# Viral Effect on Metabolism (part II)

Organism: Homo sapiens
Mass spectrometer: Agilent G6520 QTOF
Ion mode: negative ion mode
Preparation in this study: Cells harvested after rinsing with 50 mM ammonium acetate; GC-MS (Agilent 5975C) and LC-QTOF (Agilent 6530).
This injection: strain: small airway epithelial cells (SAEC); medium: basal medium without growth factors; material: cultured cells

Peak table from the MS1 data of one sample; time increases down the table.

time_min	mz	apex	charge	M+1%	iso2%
18.10	234.922	1.3e3	-	-	-
18.10	176.931	1.3e3	-	-	-
18.10	478.318	1.2e3	-	-	-
18.13	406.251	1.6e3	-	-	-
18.13	254.021	1.5e3	-	-	-
18.17	226.942	1.6e3	-	-	-
18.17	537.337	1.3e3	-	-	-
18.18	222.941	2.3e3	-	-	-
18.18	446.278	1.2e3	-	-	-
18.20	370.980	2.3e3	-	-	-
18.23	592.335	1.6e3	-	-	-
18.23	275.014	1.3e3	-	-	-
18.23	499.280	1.2e3	-	-	-
18.25	409.279	2.3e3	-	-	-
18.27	517.282	1.2e3	-	-	-
18.28	263.041	1.6e3	-	-	-
18.32	485.259	1.2e3	-	-	-
18.33	420.260	1.6e3	-	-	-
18.33	180.995	1.3e3	-	-	-
18.35	423.321	1.6e3	-	-	-
18.35	625.396	1.5e3	-	-	-
18.35	474.281	1.4e3	-	-	-
18.37	325.024	1.6e3	-	-	-
18.37	436.286	1.5e3	-	-	-
18.37	241.218	1.3e3	-	-	-
18.37	211.065	1.2e3	-	-	-
18.37	176.929	1.2e3	-	-	-
18.38	375.177	1.9e3	-	-	-
18.38	261.128	1.6e3	-	-	-
18.38	278.154	1.6e3	-	-	-
18.38	61.989	1.4e3	-	-	-
18.38	303.218	1.3e3	-	-	-
18.40	515.288	1.6e3	-	-	-
18.40	173.079	1.5e3	-	-	-
18.40	446.268	1.2e3	-	-	-
18.40	637.351	1.2e3	-	-	-
18.42	431.275	1.5e3	-	-	-
18.42	345.013	1.4e3	-	-	-
18.43	291.102	1.9e3	-	-	-
18.43	485.258	1.2e3	-	-	-
18.43	478.313	1.2e3	-	-	-
18.43	492.329	1.2e3	-	-	-
18.43	650.421	1.2e3	-	-	-
18.45	351.094	2.0e3	-	-	-
18.47	625.399	1.5e3	-	-	-
18.47	511.294	1.4e3	-	-	-
18.47	130.996	1.3e3	-	-	-
18.47	274.053	1.3e3	-	-	-
18.48	286.049	1.8e3	-	-	-
18.50	464.297	1.3e3	-	-	-
18.52	287.226	1.7e3	-	-	-
18.53	389.265	1.2e3	-	-	-
18.55	235.181	1.5e3	-	-	-
18.55	537.332	1.3e3	-	-	-
18.55	457.287	1.2e3	-	-	-
18.55	327.013	1.2e3	-	-	-
18.57	359.201	1.5e3	-	-	-
18.57	321.202	1.2e3	-	-	-
18.58	263.038	2.1e3	-	-	-
18.58	460.307	1.9e3	-	-	-
18.58	137.937	1.3e3	-	-	-
18.60	255.023	1.4e3	-	-	-
18.62	423.321	1.6e3	-	-	-
18.62	446.274	1.2e3	-	-	-
18.62	261.126	1.2e3	-	-	-
18.63	419.273	2.2e3	-	-	-
18.65	195.034	1.3e3	-	-	-
18.68	220.068	1.7e3	-	-	-
18.68	166.974	1.4e3	-	-	-
18.68	462.287	1.4e3	-	-	-
18.70	409.279	2.1e3	-	-	-
18.70	171.139	1.9e3	-	-	-
18.70	166.976	1.5e3	-	-	-
18.70	610.352	1.2e3	-	-	-
18.72	257.925	1.2e3	-	-	-
18.73	197.033	1.6e3	-	-	-
18.73	263.103	1.2e3	-	-	-
18.75	418.252	2.0e3	-	-	-
18.77	485.259	1.2e3	-	-	-
18.78	375.181	1.6e3	-	-	-
18.80	197.036	1.6e3	-	-	-
18.82	440.040	2.4e3	-	-	-
18.82	463.977	2.0e3	-	-	-
18.82	287.223	2.0e3	-	-	-
18.83	281.250	1.2e3	-	-	-
18.83	327.017	1.2e3	-	-	-
18.88	420.256	1.3e3	-	-	-
18.90	297.203	2.0e3	-	-	-
18.90	564.345	1.2e3	-	-	-
18.93	478.315	1.2e3	-	-	-
18.95	365.111	1.5e3	-	-	-
18.97	334.257	1.4e3	-	-	-
18.97	517.283	1.3e3	-	-	-
18.97	492.329	1.3e3	-	-	-
18.98	451.312	1.5e3	-	-	-
18.98	303.218	1.3e3	-	-	-
18.98	263.105	1.2e3	-	-	-
19.00	488.288	1.3e3	-	-	-
19.00	334.144	1.2e3	-	-	-
19.00	538.326	1.2e3	-	-	-
19.02	304.174	1.7e3	-	-	-
19.02	225.078	1.4e3	-	-	-
19.03	255.021	1.3e3	-	-	-
19.05	259.225	1.5e3	-	-	-
19.05	392.243	1.2e3	-	-	-
19.07	511.295	1.7e3	-	-	-
19.07	635.362	1.2e3	-	-	-
19.07	485.268	1.2e3	-	-	-
19.07	352.857	1.2e3	-	-	-
19.08	301.236	2.2e3	-	-	-
19.12	478.310	1.2e3	-	-	-
19.15	419.271	2.0e3	-	-	-
19.15	310.900	1.5e3	-	-	-
19.15	490.298	1.5e3	-	-	-
19.15	538.330	1.3e3	-	-	-
19.15	446.273	1.2e3	-	-	-
19.17	477.332	2.1e3	-	-	-
19.17	254.023	1.8e3	-	-	-
19.18	286.100	1.4e3	-	-	-
19.18	431.274	1.3e3	-	-	-
19.18	345.089	1.2e3	-	-	-
19.22	583.342	2.1e3	-	-	-
19.25	180.995	1.7e3	-	-	-
19.25	492.330	1.4e3	-	-	-
19.25	451.307	1.3e3	-	-	-
19.25	446.269	1.3e3	-	-	-
19.25	339.034	1.3e3	-	-	-
19.27	436.284	1.6e3	-	-	-
19.28	445.288	1.9e3	-	-	-
19.28	488.288	1.3e3	-	-	-
19.30	365.113	1.3e3	-	-	-
19.30	610.352	1.2e3	-	-	-
19.30	197.036	1.2e3	-	-	-
19.32	286.101	1.2e3	-	-	-
19.33	345.012	1.6e3	-	-	-
19.35	291.102	2.1e3	-	-	-
19.35	446.273	1.4e3	-	-	-
19.35	263.042	1.3e3	-	-	-
19.37	475.301	2.5e3	-	-	-
19.37	460.308	1.8e3	-	-	-
19.37	565.322	1.7e3	-	-	-
19.37	420.256	1.6e3	-	-	-
19.37	261.128	1.6e3	-	-	-
19.37	321.199	1.3e3	-	-	-
19.37	235.111	1.2e3	-	-	-
19.38	130.997	1.2e3	-	-	-
19.40	360.971	1.5e3	-	-	-
19.40	566.310	1.2e3	-	-	-
19.42	583.348	2.2e3	-	-	-
19.42	592.331	1.5e3	-	-	-
19.42	259.226	1.2e3	-	-	-
19.43	462.284	1.3e3	-	-	-
19.43	563.360	1.3e3	-	-	-
19.43	281.248	1.2e3	-	-	-
19.45	287.221	2.0e3	-	-	-
19.45	195.036	1.5e3	-	-	-
19.47	291.100	1.8e3	-	-	-
19.47	134.973	1.2e3	-	-	-
19.50	460.302	1.4e3	-	-	-
19.50	537.335	1.2e3	-	-	-
19.50	180.994	1.1e3	-	-	-
19.52	263.039	1.6e3	-	-	-
19.52	474.281	1.5e3	-	-	-
19.53	241.218	1.4e3	-	-	-
19.57	287.225	1.9e3	-	-	-
19.57	445.284	1.4e3	-	-	-
19.58	442.016	2.5e3	-	-	-
19.58	253.217	1.4e3	-	-	-
19.58	273.241	1.3e3	-	-	-
19.63	134.047	2.2e3	-	-	-
19.63	846.073	2.1e3	1	53	-
19.63	433.538	2.0e3	2	45	-
19.63	420.262	1.2e3	-	-	-
19.63	665.040	1.2e3	-	-	-
19.65	527.993	1.4e3	-	-	-
19.65	168.965	1.3e3	-	-	-
19.67	414.548	2.1e3	-	-	-
19.67	266.153	1.3e3	-	-	-
19.68	609.354	2.4e3	-	-	-
19.68	122.968	1.2e3	-	-	-
19.72	564.346	1.2e3	-	-	-
19.75	178.985	1.5e3	-	-	-
19.77	477.330	2.0e3	-	-	-
19.78	371.538	2.5e3	-	-	-
19.78	287.221	1.6e3	-	-	-
19.78	211.065	1.5e3	-	-	-
19.80	271.081	2.2e3	-	-	-
19.80	462.287	1.5e3	-	-	-
19.80	345.086	1.2e3	-	-	-
19.82	389.268	1.4e3	-	-	-
19.83	304.171	2.3e3	-	-	-
19.83	255.021	1.4e3	-	-	-
19.83	217.102	1.3e3	-	-	-
19.85	325.021	2.2e3	-	-	-
19.87	120.035	2.0e3	-	-	-
19.87	195.036	1.5e3	-	-	-
19.87	431.272	1.3e3	-	-	-
19.87	451.313	1.3e3	-	-	-
19.87	563.356	1.1e3	-	-	-
19.88	210.973	1.2e3	-	-	-
19.88	492.325	1.2e3	-	-	-
19.93	365.110	1.2e3	-	-	-
19.93	592.336	1.1e3	-	-	-
19.95	225.078	1.3e3	-	-	-
19.97	319.264	1.4e3	-	-	-
19.97	392.246	1.2e3	-	-	-
20.02	274.053	1.4e3	-	-	-
20.02	225.073	1.4e3	-	-	-
20.02	195.034	1.4e3	-	-	-
20.02	235.181	1.2e3	-	-	-
20.03	294.891	1.2e3	-	-	-
20.07	220.066	1.7e3	-	-	-
20.07	261.127	1.2e3	-	-	-
20.07	180.999	1.2e3	-	-	-
20.07	210.971	1.2e3	-	-	-
20.08	145.034	1.2e3	-	-	-
20.10	176.932	1.4e3	-	-	-
20.12	359.199	1.2e3	-	-	-
20.12	270.882	1.2e3	-	-	-
20.12	134.971	1.2e3	-	-	-
20.13	254.025	1.5e3	-	-	-
20.13	327.015	1.4e3	-	-	-
20.13	278.155	1.3e3	-	-	-
20.13	446.272	1.2e3	-	-	-
20.15	180.996	1.3e3	-	-	-
20.15	491.284	1.2e3	-	-	-
20.17	420.259	1.2e3	-	-	-
20.18	475.301	2.0e3	-	-	-
20.18	409.276	1.9e3	-	-	-
20.20	168.968	1.2e3	-	-	-
20.22	418.251	1.7e3	-	-	-
20.25	445.284	1.4e3	-	-	-
20.25	415.281	1.3e3	-	-	-
20.25	485.265	1.2e3	-	-	-
20.27	359.201	1.6e3	-	-	-
20.28	301.236	2.1e3	-	-	-
20.28	171.138	1.8e3	-	-	-
20.28	625.397	1.7e3	-	-	-
20.28	538.327	1.3e3	-	-	-
20.30	232.179	2.4e3	-	-	-
20.30	490.302	1.3e3	-	-	-
20.32	155.061	1.3e3	-	-	-
20.33	414.253	1.6e3	-	-	-
20.33	274.883	1.2e3	-	-	-
20.35	451.315	1.3e3	-	-	-
20.38	474.281	1.2e3	-	-	-
20.42	462.290	1.3e3	-	-	-
20.42	211.066	1.3e3	-	-	-
20.45	291.105	1.6e3	-	-	-
20.45	208.936	1.3e3	-	-	-
20.45	592.336	1.2e3	-	-	-
20.47	254.022	2.1e3	-	-	-
20.47	334.145	1.2e3	-	-	-
20.50	406.545	1.7e3	-	-	-
20.50	361.191	1.3e3	-	-	-
20.53	287.225	1.8e3	-	-	-
20.53	274.054	1.4e3	-	-	-
20.57	271.079	2.4e3	-	-	-
20.57	297.202	1.9e3	-	-	-
20.58	176.934	1.7e3	-	-	-
20.58	235.181	1.4e3	-	-	-
20.60	270.937	1.2e3	-	-	-
20.60	293.175	1.2e3	-	-	-
20.63	527.965	2.3e3	1	27	-
20.63	426.022	2.2e3	-	-	-
20.63	286.100	1.4e3	-	-	-
20.63	431.275	1.2e3	-	-	-
20.65	516.022	2.2e3	-	-	-
20.65	445.288	1.6e3	-	-	-
20.65	462.283	1.5e3	-	-	-
20.67	543.940	1.5e3	-	-	-
20.68	263.041	1.5e3	-	-	-
20.68	446.265	1.2e3	-	-	-
20.68	287.047	1.2e3	-	-	-
20.70	451.307	1.2e3	-	-	-
20.72	180.997	1.3e3	-	-	-
20.73	291.101	1.7e3	-	-	-
20.73	176.931	1.6e3	-	-	-
20.73	414.251	1.6e3	-	-	-
20.75	255.020	1.4e3	-	-	-
20.75	404.232	1.3e3	-	-	-
20.77	538.328	1.3e3	-	-	-
20.78	451.313	1.3e3	-	-	-
20.78	492.324	1.1e3	-	-	-
20.80	592.331	1.3e3	1	56	-
20.82	375.183	1.5e3	-	-	-
20.83	583.342	1.6e3	-	-	-
20.83	352.857	1.5e3	-	-	-
20.85	168.964	1.3e3	-	-	-
20.86	337.899	1.7e3	-	-	-
20.90	490.304	1.4e3	-	-	-
20.91	339.031	1.6e3	-	-	-
20.91	270.935	1.2e3	-	-	-
20.91	307.012	1.1e3	-	-	-
20.98	198.955	1.2e3	-	-	-
21.00	511.292	1.2e3	-	-	-
21.05	957.969	1.3e3	-	-	-
21.05	286.101	1.2e3	-	-	-
21.05	334.144	1.2e3	-	-	-
21.06	253.217	2.0e3	-	-	-
21.06	1041.041	1.6e3	-	-	-
21.06	241.217	1.4e3	-	-	-
21.06	571.240	1.3e3	-	-	-
21.06	281.248	1.2e3	-	-	-
21.06	337.233	1.2e3	-	-	-
21.08	196.906	1.2e3	-	-	-
21.11	489.285	2.0e3	-	-	-
21.11	490.295	1.3e3	-	-	-
21.13	352.855	1.6e3	-	-	-
21.13	150.946	1.2e3	-	-	-
21.15	294.890	1.8e3	-	-	-
21.15	445.285	1.4e3	-	-	-
21.15	211.063	1.3e3	-	-	-
21.16	460.305	1.4e3	-	-	-
21.18	198.958	1.4e3	-	-	-
21.18	130.994	1.4e3	-	-	-
21.18	415.282	1.3e3	-	-	-
21.20	392.243	1.2e3	-	-	-
21.21	262.074	1.3e3	-	-	-
21.23	389.265	1.3e3	-	-	-
21.25	391.249	2.0e3	-	-	-
21.26	409.279	1.7e3	-	-	-
21.26	351.095	1.7e3	-	-	-
21.28	565.322	1.6e3	-	-	-
21.30	375.180	1.5e3	-	-	-
21.30	261.128	1.4e3	-	-	-
21.33	274.051	1.2e3	-	-	-
21.35	259.921	1.7e3	-	-	-
21.35	490.304	1.5e3	-	-	-
21.35	474.279	1.2e3	-	-	-
21.36	176.932	2.0e3	-	-	-
21.36	327.012	1.3e3	-	-	-
21.38	167.025	1.6e3	-	-	-
21.38	474.840	1.2e3	-	-	-
21.40	260.920	1.2e3	-	-	-
21.41	198.955	1.1e3	-	-	-
21.45	418.251	1.8e3	-	-	-
21.46	477.317	1.3e3	-	-	-
21.46	180.997	1.2e3	-	-	-
21.48	195.036	2.0e3	-	-	-
21.48	225.077	1.4e3	-	-	-
21.48	337.233	1.3e3	-	-	-
21.50	414.250	1.2e3	-	-	-
21.53	254.025	1.6e3	-	-	-
21.53	311.901	1.2e3	-	-	-
21.55	473.278	2.3e3	-	-	-
21.56	274.053	1.5e3	-	-	-
21.56	462.286	1.3e3	-	-	-
21.58	463.292	2.4e3	-	-	-
21.58	286.049	2.0e3	-	-	-
21.58	489.285	1.7e3	-	-	-
21.58	477.329	1.4e3	-	-	-
21.58	446.277	1.2e3	-	-	-
21.58	180.994	1.2e3	-	-	-
21.63	583.344	1.4e3	-	-	-
21.65	263.038	1.8e3	-	-	-
21.66	287.222	1.5e3	-	-	-
21.66	307.014	1.3e3	-	-	-
21.71	445.290	1.3e3	-	-	-
21.73	198.955	1.6e3	-	-	-
21.73	176.935	1.5e3	-	-	-
21.78	398.864	1.2e3	-	-	-
21.80	475.302	2.0e3	-	-	-
21.80	255.022	1.4e3	-	-	-
21.81	460.306	1.3e3	-	-	-
21.81	592.336	1.3e3	1	60	-
21.81	256.960	1.2e3	-	-	-
21.81	270.937	1.2e3	-	-	-
21.85	286.102	1.3e3	-	-	-
21.85	415.282	1.2e3	-	-	-
21.86	571.239	1.3e3	-	-	-
21.86	210.970	1.2e3	-	-	-
21.88	274.053	1.3e3	-	-	-
21.88	130.995	1.1e3	-	-	-
21.90	365.236	1.6e3	-	-	-
21.91	462.281	1.2e3	-	-	-
21.96	257.926	2.3e3	-	-	-
21.96	287.046	1.4e3	-	-	-
21.96	254.908	1.3e3	-	-	-
21.96	261.127	1.2e3	-	-	-
21.98	198.956	1.3e3	-	-	-
21.98	297.204	1.2e3	-	-	-
22.01	288.911	1.2e3	-	-	-
22.03	288.917	1.1e3	-	-	-
22.05	254.904	1.4e3	-	-	-
22.05	490.309	1.1e3	-	-	-
22.06	583.345	1.5e3	-	-	-
22.06	365.110	1.3e3	-	-	-
22.08	418.251	1.6e3	-	-	-
22.08	419.274	1.3e3	-	-	-
22.08	272.033	1.2e3	-	-	-
22.11	263.041	1.6e3	-	-	-
22.13	463.286	1.9e3	-	-	-
22.13	270.935	1.3e3	-	-	-
22.15	254.908	1.2e3	-	-	-
22.21	419.268	1.4e3	-	-	-
22.21	390.962	1.3e3	-	-	-
22.23	489.278	1.5e3	-	-	-
22.25	263.037	1.7e3	-	-	-
22.26	440.873	1.6e3	-	-	-
